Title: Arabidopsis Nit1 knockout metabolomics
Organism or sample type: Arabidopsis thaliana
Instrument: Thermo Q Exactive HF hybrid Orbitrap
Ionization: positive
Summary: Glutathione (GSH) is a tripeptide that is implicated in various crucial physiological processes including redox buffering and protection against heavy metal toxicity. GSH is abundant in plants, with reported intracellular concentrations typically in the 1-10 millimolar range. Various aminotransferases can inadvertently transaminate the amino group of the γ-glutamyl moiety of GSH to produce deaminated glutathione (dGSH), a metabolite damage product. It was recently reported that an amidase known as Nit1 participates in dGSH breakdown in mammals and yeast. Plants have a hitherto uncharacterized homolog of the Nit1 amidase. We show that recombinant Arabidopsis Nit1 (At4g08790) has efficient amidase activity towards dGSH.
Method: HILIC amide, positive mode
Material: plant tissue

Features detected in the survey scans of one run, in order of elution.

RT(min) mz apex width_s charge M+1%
1.29 307.227 8.7e5 2 - -
1.29 166.050 7.5e5 1 - -
1.29 103.087 6.0e5 2 - -
1.30 74.060 7.1e5 3 - -
1.30 364.115 6.4e5 3 - -
1.31 227.176 2.8e6 2 1 12
1.31 259.148 1.0e6 2 - -
1.31 172.097 7.1e5 2 - -
1.31 191.082 4.1e6 2 - -
1.31 102.128 3.9e6 4 - -
1.31 542.167 2.2e6 2 1 30
1.31 118.065 2.0e6 14 - -
1.31 218.121 1.4e6 2 1 13
1.31 559.194 7.5e5 2 - -
1.31 681.496 6.2e5 1 - -
1.31 162.076 5.9e5 3 - -
1.32 230.175 2.5e6 2 - -
1.32 212.165 1.6e6 2 - -
1.32 143.118 8.0e5 2 - -
1.32 166.098 6.5e5 6 - -
1.32 102.055 6.1e5 7 - -
1.32 206.121 5.3e5 3 - -
1.33 436.173 2.4e6 2 1 27
1.33 428.156 5.6e5 2 - -
1.34 405.080 3.2e6 2 - -
1.34 383.098 2.8e6 2 - -
1.34 100.029 1.5e6 2 - -
1.34 209.118 1.3e6 2 - -
1.34 100.031 8.4e5 2 - -
1.34 162.055 6.5e5 2 - -
1.35 378.130 3.0e6 3 1 18
1.35 135.048 2.0e6 2 - -
1.35 304.083 1.2e6 2 - -
1.35 117.057 5.9e5 2 - -
1.35 452.182 4.2e6 1 1 22
1.35 381.166 2.2e6 3 1 19
1.35 198.149 1.6e6 3 - -
1.35 216.160 1.3e6 3 - -
1.35 250.093 1.3e6 2 - -
1.35 305.090 8.8e5 2 - -
